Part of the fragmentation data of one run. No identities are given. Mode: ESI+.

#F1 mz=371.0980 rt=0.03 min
1. (91.0571 1526)
2. (111.0431 155)
3. (129.0533 177)
4. (149.0437 278)
5. (161.0386 118)
6. (167.0554 151)
7. (266.9981 561)
8. (268.9771 691)
9. (281.0504 342)
10. (285.0083 9999)
11. (299.0608 526)
12. (303.0231 159)
13. (339.0397 208)
14. (355.0680 3867)

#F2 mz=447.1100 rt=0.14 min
1. (91.0571 1205)
2. (107.9665 1644)
3. (149.0444 3501)
4. (151.0405 1016)
5. (158.9636 1431)
6. (164.9202 1003)
7. (167.0545 1032)
8. (261.0730 1687)
9. (326.9819 1036)
10. (341.0158 1115)
11. (343.0140 4743)
12. (359.0259 1421)
13. (360.0264 1426)
14. (361.0245 9999)

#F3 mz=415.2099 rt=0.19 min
1. (91.0312 305)
2. (117.0010 239)
3. (119.0185 9999)
4. (126.9499 763)
5. (132.9812 602)
6. (145.0401 166)
7. (151.0235 200)
8. (247.0345 390)
9. (259.0192 241)
10. (277.0323 687)
11. (279.0780 454)
12. (295.0628 2910)
13. (397.0079 1169)
14. (397.9283 204)

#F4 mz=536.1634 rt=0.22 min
1. (91.0572 431)
2. (149.0443 5375)
3. (167.0548 1781)
4. (221.0836 1047)
5. (223.0627 722)
6. (225.0423 628)
7. (239.0939 600)
8. (281.0501 6596)
9. (299.0606 9999)
10. (326.9642 423)
11. (341.0164 604)
12. (344.9751 3569)
13. (359.0272 1241)
14. (415.0348 1168)

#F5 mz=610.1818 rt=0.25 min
1. (91.0572 336)
2. (149.0441 1421)
3. (167.0548 417)
4. (221.0832 2474)
5. (239.0937 1388)
6. (268.9777 216)
7. (281.0499 1225)
8. (285.0083 3637)
9. (299.0603 2073)
10. (344.9744 573)
11. (355.0681 9999)
12. (400.9824 967)
13. (415.0341 766)
14. (418.9926 826)

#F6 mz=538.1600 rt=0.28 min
1. (149.0441 6308)
2. (151.0409 2037)
3. (167.0546 2585)
4. (281.0497 5414)
5. (282.0501 2308)
6. (283.0469 6406)
7. (299.0604 8588)
8. (300.0608 3474)
9. (301.0575 9999)
10. (344.9743 1383)
11. (346.9725 3508)
12. (361.0237 1509)
13. (417.0324 5346)
14. (521.9161 1435)

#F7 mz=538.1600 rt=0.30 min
1. (281.0150 953)
2. (281.9839 436)
3. (283.0167 1183)
4. (298.9916 145)
5. (353.2462 120)
6. (494.1601 119)
7. (504.2155 204)
8. (505.1017 3869)
9. (519.3620 449)
10. (520.4235 1481)
11. (521.1209 9999)
12. (522.0406 198)
13. (526.6183 159)
14. (528.6354 182)

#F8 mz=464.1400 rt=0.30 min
1. (125.9328 3361)
2. (196.1391 3868)
3. (218.8811 3430)
4. (339.2840 4251)
5. (352.0864 4494)
6. (404.9404 9999)
7. (413.0941 4007)
8. (446.0003 7196)

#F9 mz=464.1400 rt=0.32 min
1. (184.0663 361)
2. (339.1941 738)
3. (376.1049 429)
4. (381.2580 457)
5. (404.0158 964)
6. (416.0316 561)
7. (420.2832 614)
8. (429.0932 1382)
9. (442.1879 453)
10. (446.1984 6689)
11. (447.1212 9999)
12. (453.3899 422)
13. (455.0140 429)
14. (455.8479 925)

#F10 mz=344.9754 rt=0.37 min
1. (199.1633 283)
2. (213.1135 406)
3. (232.9818 361)
4. (241.2616 307)
5. (242.1287 297)
6. (283.1461 332)
7. (285.1897 277)
8. (299.2261 410)
9. (301.1362 544)
10. (313.1096 284)
11. (326.1905 1180)
12. (327.1373 9999)
13. (328.2379 964)
14. (328.9552 1289)

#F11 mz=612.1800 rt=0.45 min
1. (133.0854 2804)
2. (149.0442 1892)
3. (221.0834 2917)
4. (239.0946 1867)
5. (285.0082 3750)
6. (286.0088 1416)
7. (287.0063 2334)
8. (299.0606 1812)
9. (301.0569 1216)
10. (355.0684 6613)
11. (356.0690 3483)
12. (357.0654 9999)
13. (423.1963 1687)
14. (437.2118 1454)

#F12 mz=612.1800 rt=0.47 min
1. (355.0247 3064)
2. (356.0396 2099)
3. (357.0478 5356)
4. (568.2313 1399)
5. (576.3140 1420)
6. (577.2602 1610)
7. (591.0331 1239)
8. (593.3130 3393)
9. (594.3121 9999)
10. (595.2801 4206)
11. (600.8272 2055)
12. (602.1017 2861)
13. (603.1528 2741)
14. (603.8926 1160)

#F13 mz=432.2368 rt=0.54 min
1. (318.7579 313)
2. (320.8846 1577)
3. (321.8924 294)
4. (322.8698 1030)
5. (344.0027 649)
6. (386.2595 332)
7. (388.1762 547)
8. (396.2389 414)
9. (397.1341 478)
10. (404.1531 302)
11. (413.2628 389)
12. (414.1831 5288)
13. (415.2184 9999)
14. (423.4499 567)

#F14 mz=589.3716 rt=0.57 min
1. (400.2501 820)
2. (527.3383 622)
3. (529.2704 1440)
4. (536.4188 478)
5. (545.2602 1747)
6. (546.2549 594)
7. (553.2862 1605)
8. (554.3160 2441)
9. (561.2416 472)
10. (567.4993 850)
11. (571.3214 9999)
12. (572.2919 4731)
13. (580.1289 2439)
14. (580.9885 1653)

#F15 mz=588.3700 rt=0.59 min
1. (383.3336 1064)
2. (399.2268 2695)
3. (528.2951 1110)
4. (535.3978 1096)
5. (544.2485 1903)
6. (552.3350 1872)
7. (553.3195 9364)
8. (567.8116 678)
9. (570.2850 9999)
10. (571.3150 8197)
11. (575.6655 2013)
12. (576.6638 1186)
13. (579.5192 6606)
14. (580.3625 1160)

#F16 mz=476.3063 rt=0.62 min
1. (364.1837 334)
2. (415.2386 460)
3. (416.2239 422)
4. (417.2430 633)
5. (419.1176 413)
6. (420.2148 1846)
7. (432.2064 635)
8. (433.1454 305)
9. (440.2626 566)
10. (441.2739 1012)
11. (458.2312 4616)
12. (459.2442 9999)
13. (467.0262 1086)
14. (467.9503 671)

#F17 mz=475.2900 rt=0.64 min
1. (363.1142 1213)
2. (413.2408 359)
3. (415.1549 1190)
4. (416.2005 4502)
5. (419.2167 9999)
6. (421.3559 377)
7. (431.3579 485)
8. (439.2911 994)
9. (452.8271 509)
10. (457.2153 6039)
11. (458.1836 1776)
12. (463.5547 369)
13. (465.8969 1538)
14. (466.8877 644)

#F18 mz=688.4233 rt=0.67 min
1. (431.0915 1820)
2. (432.1369 1542)
3. (433.0261 1272)
4. (503.3354 997)
5. (595.2249 1855)
6. (628.4584 1041)
7. (642.3733 1080)
8. (644.2563 1241)
9. (652.4197 1703)
10. (653.4725 1509)
11. (670.3214 9999)
12. (671.4069 8534)
13. (676.5935 1169)
14. (679.5600 2531)

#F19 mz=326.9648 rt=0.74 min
1. (133.0070 964)
2. (174.9509 1321)
3. (235.1960 417)
4. (239.0820 477)
5. (250.9536 9999)
6. (252.1340 411)
7. (253.1673 899)
8. (267.1812 512)
9. (271.1647 464)
10. (283.1950 694)
11. (291.2276 562)
12. (308.1586 1516)
13. (309.1656 4384)
14. (310.1840 537)

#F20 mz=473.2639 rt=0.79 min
1. (375.2503 552)
2. (411.2552 848)
3. (413.0687 1316)
4. (416.1709 1240)
5. (417.2081 936)
6. (427.0281 532)
7. (429.2751 2126)
8. (431.1825 1568)
9. (437.4017 1592)
10. (438.2646 551)
11. (455.2431 9999)
12. (456.2259 2756)
13. (463.9810 2337)
14. (464.8747 628)

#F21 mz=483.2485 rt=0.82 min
1. (125.0556 423)
2. (171.0349 690)
3. (227.1132 1501)
4. (397.1600 452)
5. (415.1770 9999)
6. (423.3715 649)
7. (439.2150 939)
8. (447.2002 989)
9. (460.8233 411)
10. (465.1964 8329)
11. (466.3078 2697)
12. (472.0042 395)
13. (474.0073 1023)
14. (474.7729 836)

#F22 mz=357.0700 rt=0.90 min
1. (91.0571 1518)
2. (108.0440 2049)
3. (184.1671 237)
4. (192.8466 250)
5. (245.0744 360)
6. (268.9964 400)
7. (270.9771 390)
8. (285.0083 2297)
9. (286.0083 1539)
10. (287.0052 9999)
11. (288.2850 244)
12. (329.9651 253)
13. (341.0342 378)
14. (357.0650 8300)

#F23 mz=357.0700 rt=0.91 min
1. (245.2115 1023)
2. (267.1754 2820)
3. (268.0380 847)
4. (269.0650 3266)
5. (283.2137 959)
6. (285.1585 951)
7. (315.1728 788)
8. (321.2954 1283)
9. (327.0659 898)
10. (328.9966 1224)
11. (338.2050 1074)
12. (339.1645 9999)
13. (340.0489 2322)
14. (340.9655 1949)

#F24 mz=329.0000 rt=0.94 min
1. (111.0370 475)
2. (131.1365 539)
3. (174.9253 1028)
4. (177.0493 606)
5. (187.1476 391)
6. (215.1804 954)
7. (229.1865 673)
8. (250.9622 3686)
9. (252.9331 7753)
10. (255.1970 556)
11. (269.1730 459)
12. (310.3281 481)
13. (311.1905 9999)
14. (312.2182 656)

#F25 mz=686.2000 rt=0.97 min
1. (309.3434 771)
2. (341.0362 813)
3. (343.0848 851)
4. (355.0426 1269)
5. (357.1037 1561)
6. (429.0783 4345)
7. (430.0789 2267)
8. (431.0881 8207)
9. (642.3570 666)
10. (659.8511 1457)
11. (663.6946 671)
12. (668.3785 2602)
13. (669.1884 2179)
14. (674.4827 9999)

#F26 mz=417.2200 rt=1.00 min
1. (98.0986 204)
2. (119.0850 9999)
3. (120.0883 6484)
4. (121.0917 1720)
5. (155.8435 179)
6. (162.0353 195)
7. (166.0096 178)
8. (205.2500 201)
9. (243.0810 207)
10. (273.9833 224)
11. (281.1197 194)
12. (346.9743 593)
13. (400.9851 212)
14. (417.2192 1081)

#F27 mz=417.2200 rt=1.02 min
1. (119.0316 8656)
2. (120.0337 4401)
3. (120.9867 2265)
4. (126.9933 1028)
5. (279.0732 1120)
6. (296.1432 1545)
7. (297.1563 2202)
8. (373.1014 1295)
9. (394.8886 1086)
10. (399.1775 9999)
11. (400.1757 4563)
12. (401.0525 2541)
13. (408.0932 1234)
14. (408.7451 1022)

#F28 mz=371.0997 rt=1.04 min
1. (91.0572 1598)
2. (133.0853 405)
3. (149.0439 455)
4. (167.0546 216)
5. (225.9923 144)
6. (266.9980 312)
7. (268.2621 789)
8. (268.9773 716)
9. (281.0468 284)
10. (285.0085 9999)
11. (299.0598 336)
12. (328.0817 252)
13. (353.2426 166)
14. (355.0683 3862)

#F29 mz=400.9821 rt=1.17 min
1. (199.1066 896)
2. (283.2951 911)
3. (299.2067 1753)
4. (300.1250 2883)
5. (301.1997 1759)
6. (341.2432 1137)
7. (355.3745 597)
8. (357.1673 785)
9. (373.3437 924)
10. (382.2500 1874)
11. (383.1847 9999)
12. (384.0900 2165)
13. (385.0793 585)
14. (385.9265 1722)

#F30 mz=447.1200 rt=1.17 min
1. (114.1515 661)
2. (119.0848 1116)
3. (149.0445 2707)
4. (151.0421 914)
5. (154.0082 579)
6. (227.0889 650)
7. (236.2682 583)
8. (261.0735 1247)
9. (294.2268 529)
10. (343.0148 4165)
11. (359.0284 1199)
12. (361.0244 9999)
13. (377.6731 654)
14. (430.3513 696)

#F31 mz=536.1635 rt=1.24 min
1. (149.0442 3908)
2. (167.0547 1235)
3. (221.0833 840)
4. (223.0628 829)
5. (225.0412 235)
6. (239.0937 517)
7. (281.0498 6205)
8. (299.0604 9999)
9. (326.9642 334)
10. (341.0159 667)
11. (344.9747 2595)
12. (359.0264 1376)
13. (415.0345 3305)
14. (520.9150 1052)

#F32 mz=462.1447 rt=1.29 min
1. (267.2293 232)
2. (345.1440 251)
3. (402.1244 290)
4. (402.9145 253)
5. (404.2224 277)
6. (417.2731 382)
7. (418.1804 467)
8. (426.3696 226)
9. (427.2422 436)
10. (431.1959 193)
11. (441.0738 209)
12. (444.0255 3093)
13. (445.1096 9999)
14. (453.1644 608)

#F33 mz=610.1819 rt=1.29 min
1. (91.0571 403)
2. (149.0441 1340)
3. (167.0542 341)
4. (221.0832 2348)
5. (239.0937 1457)
6. (268.9755 298)
7. (281.0496 1111)
8. (285.0083 3405)
9. (299.0604 1909)
10. (344.9748 563)
11. (355.0681 9999)
12. (400.9825 929)
13. (415.0330 697)
14. (418.9934 591)

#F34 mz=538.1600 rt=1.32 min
1. (149.0442 7089)
2. (151.0409 2131)
3. (167.0547 2386)
4. (281.0498 5766)
5. (282.0505 3049)
6. (283.0470 6899)
7. (299.0605 9110)
8. (300.0613 4274)
9. (301.0580 9999)
10. (346.9728 2920)
11. (417.0321 6220)
12. (460.9478 2387)
13. (521.9157 3535)
14. (522.9127 2868)

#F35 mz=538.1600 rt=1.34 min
1. (280.9459 839)
2. (281.9804 498)
3. (282.9778 1218)
4. (353.2530 239)
5. (433.2834 195)
6. (502.1899 163)
7. (504.1107 217)
8. (505.0793 3569)
9. (519.2750 453)
10. (520.1642 2319)
11. (521.0936 9999)
12. (521.7213 543)
13. (522.7489 189)
14. (529.1226 208)

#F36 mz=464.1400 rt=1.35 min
1. (116.9896 2202)
2. (123.0547 3337)
3. (166.8757 3191)
4. (179.9903 2639)
5. (222.0141 2554)
6. (280.7499 2782)
7. (404.9383 9999)
8. (448.5329 2776)
9. (461.6823 2663)

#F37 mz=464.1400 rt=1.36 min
1. (197.0973 307)
2. (364.2013 294)
3. (375.2229 358)
4. (384.8690 258)
5. (404.0967 566)
6. (410.4158 255)
7. (418.2920 348)
8. (429.3417 271)
9. (433.1474 300)
10. (446.0878 7426)
11. (447.0914 9999)
12. (454.8008 928)
13. (455.8642 1049)
14. (458.2604 594)

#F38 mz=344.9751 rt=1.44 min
1. (226.2302 191)
2. (233.1775 195)
3. (241.1996 206)
4. (245.2511 246)
5. (271.1129 178)
6. (283.3272 241)
7. (285.2482 176)
8. (288.1690 271)
9. (289.1652 177)
10. (301.1845 257)
11. (326.1154 1349)
12. (327.1220 9999)
13. (328.1637 710)
14. (328.9454 1537)

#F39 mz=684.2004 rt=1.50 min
1. (149.0439 1848)
2. (167.0546 610)
3. (221.0829 3344)
4. (225.0417 2324)
5. (239.0921 1324)
6. (281.0497 1110)
7. (285.0091 2092)
8. (299.0603 1067)
9. (341.0159 4694)
10. (342.9961 479)
11. (355.0677 4885)
12. (359.0265 9999)
13. (400.9831 547)
14. (429.0861 2484)

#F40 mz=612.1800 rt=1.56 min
1. (149.0446 1739)
2. (221.0831 2473)
3. (223.0802 1170)
4. (239.0933 1229)
5. (281.0478 1024)
6. (285.0087 3491)
7. (286.0085 1139)
8. (287.0054 2534)
9. (299.0599 1423)
10. (355.0684 5751)
11. (356.0683 3903)
12. (357.0656 9999)
13. (402.9801 1391)
14. (417.0320 1000)

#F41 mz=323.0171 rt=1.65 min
1. (98.9837 125)
2. (163.1113 58)
3. (175.0018 91)
4. (223.0376 133)
5. (250.0491 59)
6. (251.0326 643)
7. (252.0366 74)
8. (295.0222 895)
9. (296.0238 96)
10. (304.0226 1390)
11. (305.0261 594)
12. (323.0169 9999)

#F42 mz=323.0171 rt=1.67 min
1. (173.0630 718)
2. (189.1547 589)
3. (210.8975 1629)
4. (212.8721 867)
5. (231.0597 688)
6. (263.1224 1089)
7. (267.0610 791)
8. (279.2051 1249)
9. (287.1333 840)
10. (288.0392 914)
11. (295.1060 731)
12. (304.1811 2851)
13. (305.1237 9999)
14. (306.0117 3337)

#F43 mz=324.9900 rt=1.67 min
1. (165.0883 66)
2. (269.1295 80)
3. (296.0261 62)
4. (297.0079 87)
5. (313.0055 96)
6. (324.9853 9999)

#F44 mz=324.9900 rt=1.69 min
1. (209.1649 649)
2. (211.1033 539)
3. (253.1716 615)
4. (255.0939 695)
5. (265.0781 796)
6. (267.1030 591)
7. (269.1847 1016)
8. (271.2034 585)
9. (279.1424 1066)
10. (289.3108 1426)
11. (290.2684 607)
12. (306.2285 1362)
13. (307.1468 9999)
14. (308.1628 1274)

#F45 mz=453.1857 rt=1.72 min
1. (210.1424 812)
2. (393.1904 1097)
3. (395.4762 666)
4. (397.1827 1100)
5. (409.2595 1548)
6. (410.2640 862)
7. (411.2212 1174)
8. (418.1253 670)
9. (434.3386 1734)
10. (435.2794 9999)
11. (436.1169 3391)
12. (437.1107 727)
13. (444.1548 2464)
14. (445.0124 1404)

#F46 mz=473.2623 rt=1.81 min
1. (343.0463 1180)
2. (399.2375 1029)
3. (401.1742 997)
4. (413.1417 4260)
5. (416.2140 1263)
6. (417.3797 2898)
7. (429.3406 2301)
8. (431.2227 1990)
9. (437.1779 1459)
10. (442.8018 1111)
11. (455.1816 9999)
12. (456.2714 3930)
13. (464.2851 1759)
14. (465.3143 1188)

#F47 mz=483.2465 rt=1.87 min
1. (143.0291 305)
2. (199.0405 331)
3. (227.0456 929)
4. (397.0367 464)
5. (406.0481 293)
6. (415.1773 9999)
7. (423.1526 318)
8. (423.9647 425)
9. (437.2614 292)
10. (439.1607 751)
11. (447.1393 1101)
12. (465.0713 7948)
13. (466.1849 3396)
14. (474.5478 1343)

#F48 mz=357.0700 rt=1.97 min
1. (91.0571 1930)
2. (92.0559 239)
3. (93.0536 361)
4. (106.9041 241)
5. (108.0439 2363)
6. (109.0469 307)
7. (268.9949 495)
8. (270.9745 849)
9. (285.0080 2512)
10. (286.0080 1210)
11. (287.0052 9999)
12. (297.0727 327)
13. (317.8712 245)
14. (338.0928 254)

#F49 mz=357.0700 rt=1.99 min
1. (133.1286 850)
2. (245.2082 1095)
3. (267.1336 1390)
4. (268.0052 1517)
5. (269.0897 5834)
6. (285.1252 793)
7. (297.1454 837)
8. (313.2099 1167)
9. (321.1780 1913)
10. (327.1802 818)
11. (339.0686 9999)
12. (340.0320 3105)
13. (341.1262 1196)
14. (357.0669 1461)

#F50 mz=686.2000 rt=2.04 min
1. (341.0075 1005)
2. (343.0638 1132)
3. (356.1424 1090)
4. (357.0793 1308)
5. (429.1584 4834)
6. (430.1237 3911)
7. (431.0478 9999)
8. (642.4593 725)
9. (654.6071 879)
10. (667.6459 707)
11. (668.2727 2539)
12. (669.4095 1837)
13. (674.6985 2561)
14. (677.1592 715)

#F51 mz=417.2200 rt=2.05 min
1. (115.0093 226)
2. (119.0850 9999)
3. (120.0884 6396)
4. (121.0917 1462)
5. (166.1725 237)
6. (181.0502 258)
7. (272.0186 269)
8. (279.8076 315)
9. (331.0974 284)
10. (346.9722 652)
11. (348.7005 271)
12. (363.8458 247)
13. (400.9811 479)

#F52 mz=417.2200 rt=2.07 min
1. (119.0228 7934)
2. (120.0204 6806)
3. (121.0777 1640)
4. (295.2952 1009)
5. (296.1331 1814)
6. (297.1833 3022)
7. (298.0634 1022)
8. (329.0390 1205)
9. (361.2450 919)
10. (373.2626 1356)
11. (399.1510 9999)
12. (400.1071 2998)
13. (401.0319 2447)
14. (408.3478 2656)

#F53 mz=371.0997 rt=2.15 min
1. (91.0572 1693)
2. (111.0437 324)
3. (129.0542 372)
4. (149.0438 421)
5. (167.1263 188)
6. (191.2320 214)
7. (229.2747 224)
8. (266.9990 521)
9. (268.2627 570)
10. (268.9776 1027)
11. (281.0507 359)
12. (285.0083 9999)
13. (299.0611 972)
14. (355.0682 993)

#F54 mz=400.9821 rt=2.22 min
1. (299.1714 2096)
2. (300.1709 4055)
3. (301.2173 1312)
4. (324.8247 939)
5. (339.2060 937)
6. (341.1364 1132)
7. (357.1467 1131)
8. (377.4664 677)
9. (382.4596 1363)
10. (383.1820 9999)
11. (384.0840 2234)
12. (386.0197 2119)
13. (391.4414 1084)
14. (392.6615 1755)

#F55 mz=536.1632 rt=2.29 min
1. (149.0441 4135)
2. (167.0546 1360)
3. (221.0830 1074)
4. (223.0625 831)
5. (225.0415 364)
6. (239.0940 567)
7. (281.0497 6288)
8. (299.0602 9999)
9. (326.9647 357)
10. (341.0162 817)
11. (344.9746 2459)
12. (359.0267 1423)
13. (415.0342 3459)
14. (520.9160 794)

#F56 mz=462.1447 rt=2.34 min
1. (402.3338 464)
2. (409.3180 276)
3. (416.1994 135)
4. (417.2234 252)
5. (418.2495 336)
6. (425.1764 169)
7. (427.2089 174)
8. (431.2363 129)
9. (444.1620 2861)
10. (445.1029 9999)
11. (446.0019 356)
12. (452.4269 184)
13. (453.2021 603)
14. (454.0471 443)

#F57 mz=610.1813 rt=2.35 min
1. (91.0571 360)
2. (149.0442 1368)
3. (167.0551 405)
4. (221.0835 2727)
5. (239.0938 1371)
6. (281.0502 1038)
7. (285.0085 3640)
8. (299.0605 2010)
9. (344.9747 696)
10. (355.0685 9999)
11. (400.9832 782)
12. (415.0345 726)
13. (418.9940 765)
14. (425.3247 286)

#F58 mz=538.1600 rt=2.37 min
1. (149.0442 7475)
2. (167.0545 2372)
3. (281.0497 5966)
4. (282.0507 2964)
5. (283.0464 7612)
6. (299.0601 9350)
7. (300.0613 4189)
8. (301.0574 9999)
9. (346.9723 3921)
10. (361.0242 1937)
11. (417.0323 6313)
12. (460.9480 2191)
13. (521.9142 3401)
14. (522.9135 2580)

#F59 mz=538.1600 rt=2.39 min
1. (280.9869 693)
2. (282.0741 408)
3. (283.0260 1021)
4. (339.3004 189)
5. (353.3321 176)
6. (433.3140 246)
7. (494.2033 161)
8. (505.0704 3401)
9. (519.3270 347)
10. (520.1751 1866)
11. (521.1444 9999)
12. (522.6738 223)
13. (528.5802 201)
14. (529.4564 238)

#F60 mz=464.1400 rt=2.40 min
1. (116.9596 2111)
2. (390.8332 2237)
3. (392.0850 2608)
4. (404.9357 9999)
5. (404.9815 3117)
6. (437.1145 2638)
7. (446.0005 5518)

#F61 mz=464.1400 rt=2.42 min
1. (339.2347 586)
2. (343.1528 647)
3. (396.3014 480)
4. (404.1915 961)
5. (406.1180 617)
6. (420.1305 1174)
7. (429.2168 715)
8. (446.1363 9999)
9. (447.1458 9813)
10. (448.0678 420)
11. (449.3383 416)
12. (452.9910 1075)
13. (454.5270 434)
14. (458.7304 578)

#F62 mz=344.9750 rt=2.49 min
1. (226.2104 276)
2. (232.9088 298)
3. (243.1117 220)
4. (298.3461 162)
5. (301.1616 201)
6. (303.1147 187)
7. (309.2656 201)
8. (313.2456 367)
9. (315.1261 552)
10. (317.2740 199)
11. (326.1587 1269)
12. (327.1043 9999)
13. (328.1575 1027)
14. (328.9560 1777)

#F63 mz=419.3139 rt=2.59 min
1. (127.0633 2236)
2. (265.2539 1835)
3. (275.1313 3759)
4. (293.1637 1765)
5. (297.0508 533)
6. (359.0452 515)
7. (363.2509 7055)
8. (373.2645 682)
9. (375.1201 1363)
10. (383.2401 1133)
11. (401.1335 9999)
12. (402.0532 5371)
13. (402.9739 1085)
14. (410.3096 867)

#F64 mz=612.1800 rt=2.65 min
1. (149.0446 1998)
2. (221.0828 2070)
3. (239.0939 1705)
4. (281.0506 1072)
5. (285.0086 2954)
6. (286.0068 1138)
7. (287.0051 2727)
8. (299.0609 1941)
9. (301.0579 1334)
10. (355.0681 7011)
11. (356.0698 3137)
12. (357.0655 9999)
13. (402.9807 1004)
14. (420.9889 825)

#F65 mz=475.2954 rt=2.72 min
1. (363.2304 1069)
2. (398.1792 193)
3. (415.1204 860)
4. (416.2551 3125)
5. (419.2270 9999)
6. (431.0672 583)
7. (432.1273 660)
8. (439.2149 216)
9. (444.3388 205)
10. (453.1426 370)
11. (457.2206 2073)
12. (458.1191 1290)
13. (459.1703 716)
14. (466.1259 343)

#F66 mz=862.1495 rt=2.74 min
1. (676.6307 1158)
2. (677.8129 460)
3. (760.0787 1238)
4. (801.5685 943)
5. (809.2675 561)
6. (817.3226 485)
7. (818.3069 765)
8. (819.5483 594)
9. (827.2343 5717)
10. (832.2575 1019)
11. (834.1102 526)
12. (840.0174 731)
13. (844.4407 3857)
14. (845.2471 9999)

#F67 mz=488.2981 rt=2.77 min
1. (401.0859 1600)
2. (415.2662 9999)
3. (417.3600 648)
4. (423.9926 528)
5. (429.2124 599)
6. (444.1764 2232)
7. (447.8113 529)
8. (452.2701 962)
9. (453.2282 1346)
10. (466.2661 867)
11. (470.1385 5615)
12. (471.1759 6659)
13. (472.1982 621)
14. (481.8251 706)

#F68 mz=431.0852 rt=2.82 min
1. (208.9002 294)
2. (210.9775 196)
3. (311.2355 228)
4. (318.8895 2165)
5. (320.2707 137)
6. (320.8904 3549)
7. (321.9550 125)
8. (341.0737 275)
9. (342.0700 244)
10. (342.9944 1728)
11. (387.1989 101)
12. (395.0801 124)
13. (413.0755 9999)
14. (414.1126 551)

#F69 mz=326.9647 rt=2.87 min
1. (95.0847 145)
2. (98.9838 4657)
3. (109.1007 139)
4. (133.0851 143)
5. (153.0689 158)
6. (174.9914 1256)
7. (233.0344 278)
8. (251.0446 128)
9. (256.9633 144)
10. (285.0075 265)
11. (286.0114 132)
12. (308.0602 338)
13. (311.9404 196)
14. (326.9615 9999)

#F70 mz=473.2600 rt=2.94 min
1. (397.3617 1097)
2. (399.3962 1365)
3. (413.1343 2688)
4. (416.1570 1031)
5. (417.3082 1477)
6. (427.2598 1245)
7. (429.2024 1418)
8. (430.0370 1047)
9. (431.0555 2629)
10. (437.3208 1800)
11. (455.1645 9999)
12. (456.2177 3569)
13. (464.5358 1350)
14. (465.2674 1142)

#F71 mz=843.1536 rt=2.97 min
1. (215.2052 104)
2. (293.1055 104)
3. (411.0591 7114)
4. (412.0432 9999)
5. (808.1148 3798)
6. (827.9800 112)

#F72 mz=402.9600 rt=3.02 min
1. (283.2632 3276)
2. (325.1499 1261)
3. (343.1601 1893)
4. (359.1804 2367)
5. (361.1279 1383)
6. (375.1092 1254)
7. (384.3030 4318)
8. (385.2018 9999)
9. (386.1648 4272)
10. (387.0483 1656)
11. (388.0026 6567)
12. (393.9247 1128)
13. (394.8192 1225)
14. (402.9553 3757)

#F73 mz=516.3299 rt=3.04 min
1. (373.1575 843)
2. (456.1821 598)
3. (457.3653 707)
4. (460.3502 1182)
5. (472.4405 1760)
6. (473.3568 1235)
7. (481.2672 2224)
8. (489.2460 635)
9. (495.2013 620)
10. (498.0598 5829)
11. (499.1417 9999)
12. (500.1189 875)
13. (507.1151 2632)
14. (508.0688 1548)

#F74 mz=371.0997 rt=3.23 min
1. (91.0570 1300)
2. (111.0433 308)
3. (129.0542 337)
4. (133.0852 319)
5. (149.0437 549)
6. (266.9974 493)
7. (268.2620 495)
8. (268.9757 819)
9. (281.0501 536)
10. (285.0081 9999)
11. (299.0613 648)
12. (339.0357 251)
13. (355.0688 3984)
14. (371.0979 1037)

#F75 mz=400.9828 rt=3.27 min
1. (227.1447 746)
2. (299.2105 1659)
3. (300.1199 4641)
4. (326.9943 921)
5. (341.2657 1070)
6. (355.3031 1080)
7. (357.0716 1319)
8. (359.1935 854)
9. (365.1680 1716)
10. (382.2302 2047)
11. (383.3116 9999)
12. (384.1350 2734)
13. (385.9415 5903)
14. (392.8034 1422)

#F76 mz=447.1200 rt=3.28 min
1. (111.0940 745)
2. (119.0852 1484)
3. (124.0835 641)
4. (128.9521 771)
5. (149.0439 3405)
6. (295.0156 635)
7. (322.2436 641)
8. (327.9786 754)
9. (341.0179 1124)
10. (343.0132 5356)
11. (359.0215 1334)
12. (360.0280 1350)
13. (361.0247 9999)
14. (431.0958 801)

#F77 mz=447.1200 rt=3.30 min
1. (141.1713 149)
2. (174.8949 380)
3. (307.1889 141)
4. (343.0012 291)
5. (391.2271 123)
6. (403.1927 175)
7. (411.3648 176)
8. (428.4721 203)
9. (429.2061 1301)
10. (430.2397 1005)
11. (431.0842 9999)
12. (432.0115 129)
13. (438.0014 148)
14. (438.9186 171)

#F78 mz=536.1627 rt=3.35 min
1. (149.0442 4506)
2. (167.0546 1495)
3. (221.0834 1064)
4. (223.0627 812)
5. (225.0419 298)
6. (239.0935 615)
7. (281.0498 6479)
8. (299.0603 9999)
9. (326.9633 254)
10. (341.0163 707)
11. (344.9746 2678)
12. (359.0269 1438)
13. (415.0344 3562)
14. (520.9155 842)

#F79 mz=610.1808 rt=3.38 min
1. (91.0571 1350)
2. (149.0442 3278)
3. (167.0545 1023)
4. (221.0832 4389)
5. (225.0423 569)
6. (239.0936 2477)
7. (268.9768 715)
8. (281.0499 2541)
9. (285.0083 9999)
10. (299.0601 3762)
11. (344.9742 1525)
12. (355.0681 7821)
13. (400.9830 2126)
14. (418.9928 1345)

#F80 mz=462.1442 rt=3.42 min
1. (325.7597 126)
2. (402.1084 158)
3. (403.0829 166)
4. (408.9181 137)
5. (426.3582 115)
6. (427.2484 131)
7. (429.0262 163)
8. (434.1337 116)
9. (443.3521 172)
10. (444.1522 1860)
11. (445.1081 9999)
12. (446.8622 114)
13. (452.9366 262)
14. (453.6574 208)

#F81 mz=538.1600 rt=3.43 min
1. (149.0442 6215)
2. (151.0409 1957)
3. (167.0547 1905)
4. (281.0497 5165)
5. (282.0500 2502)
6. (283.0468 6035)
7. (299.0603 7929)
8. (300.0609 3869)
9. (301.0575 9999)
10. (346.9725 3293)
11. (361.0236 2053)
12. (417.0326 5595)
13. (521.9167 1861)
14. (522.9122 1644)

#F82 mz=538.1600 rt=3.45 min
1. (281.0004 789)
2. (281.9835 435)
3. (283.0386 991)
4. (505.0493 3425)
5. (505.9261 123)
6. (519.5511 307)
7. (520.2761 1231)
8. (521.1097 9999)
9. (522.0320 236)
10. (522.9734 105)

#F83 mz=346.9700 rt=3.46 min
1. (108.0439 9999)
2. (109.0471 568)
3. (182.2122 276)
4. (182.8271 232)
5. (239.0824 783)
6. (254.0441 443)
7. (268.9745 313)
8. (269.9776 861)
9. (271.9031 253)
10. (271.9575 369)
11. (286.9317 228)
12. (311.0388 1146)
13. (329.0504 6357)
14. (346.9694 369)

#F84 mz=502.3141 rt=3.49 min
1. (121.0280 6886)
2. (121.9661 3419)
3. (168.9372 3476)
4. (224.2541 3282)
5. (252.2565 4245)
6. (256.8509 3939)
7. (276.0022 4524)
8. (350.9139 3464)
9. (354.1953 3990)
10. (361.2725 5715)
11. (381.0807 3559)
12. (406.9341 4269)
13. (431.3459 4043)
14. (485.1231 9999)

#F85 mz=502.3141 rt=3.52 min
1. (281.0432 1072)
2. (361.2053 3093)
3. (415.2709 1198)
4. (449.2339 383)
5. (454.0902 377)
6. (458.2256 632)
7. (459.2379 504)
8. (466.1682 591)
9. (467.1212 538)
10. (472.0277 627)
11. (484.1679 3598)
12. (485.3355 9999)
13. (492.9753 633)
14. (493.8571 1088)

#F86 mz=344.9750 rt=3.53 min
1. (144.9087 557)
2. (218.0004 525)
3. (233.7868 609)
4. (235.0874 503)
5. (269.9776 845)
6. (286.0133 787)
7. (288.2890 1557)
8. (313.2189 624)
9. (317.0916 3969)
10. (326.0714 1072)
11. (326.9606 506)
12. (327.0717 9999)
13. (327.2332 1360)
14. (344.9729 4221)

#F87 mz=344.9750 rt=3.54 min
1. (185.0842 151)
2. (213.1908 142)
3. (241.2144 238)
4. (273.1985 189)
5. (285.1590 142)
6. (303.0937 197)
7. (309.1448 250)
8. (313.2467 227)
9. (315.1190 341)
10. (317.1834 216)
11. (326.1808 1660)
12. (327.1251 9999)
13. (328.1515 571)
14. (328.9504 1825)

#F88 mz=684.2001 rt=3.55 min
1. (91.0570 1036)
2. (149.0441 3750)
3. (167.0541 1128)
4. (221.0833 3125)
5. (225.0419 3274)
6. (239.0941 1340)
7. (281.0491 1122)
8. (285.0081 3496)
9. (299.0597 1788)
10. (324.9846 895)
11. (341.0160 4287)
12. (355.0674 2198)
13. (359.0267 9999)
14. (400.9817 1037)

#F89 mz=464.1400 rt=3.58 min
1. (127.8414 891)
2. (128.9529 1675)
3. (151.9617 897)
4. (191.1333 884)
5. (204.0507 1122)
6. (234.0504 1044)
7. (309.7910 1037)
8. (346.9532 1061)
9. (378.4097 1015)
10. (404.9382 9999)
11. (406.9096 1308)
12. (414.1026 939)
13. (427.9872 1163)
14. (446.0031 3957)

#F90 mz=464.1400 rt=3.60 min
1. (184.1169 228)
2. (278.2438 300)
3. (328.9556 254)
4. (369.8370 240)
5. (387.1405 252)
6. (404.1405 597)
7. (416.0771 370)
8. (429.1875 540)
9. (435.3735 235)
10. (442.4744 608)
11. (446.1308 5761)
12. (447.1223 9999)
13. (455.1025 718)
14. (455.8626 811)

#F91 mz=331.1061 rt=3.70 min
1. (98.9838 3112)
2. (101.0600 127)
3. (108.0440 9999)
4. (111.0435 242)
5. (133.9073 118)
6. (136.0600 124)
7. (174.9901 171)
8. (176.9884 361)
9. (203.1055 154)
10. (224.0712 172)
11. (238.0490 1111)
12. (313.0211 148)
13. (313.2181 159)
14. (331.1066 2866)

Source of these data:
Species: Homo sapiens
MS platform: LTQ Orbitrap Velos
Preparation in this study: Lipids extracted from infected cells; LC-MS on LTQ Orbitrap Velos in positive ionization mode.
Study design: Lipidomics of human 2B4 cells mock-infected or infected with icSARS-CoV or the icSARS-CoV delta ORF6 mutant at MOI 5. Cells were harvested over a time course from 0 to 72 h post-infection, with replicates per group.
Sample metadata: time: 60 h post-infection; treatment: mock infection; material: cells; dose: MOI 5; strain: 2B4; method: lipidomics, positive ionization, LTQ Orbitrap Velos
Dataset: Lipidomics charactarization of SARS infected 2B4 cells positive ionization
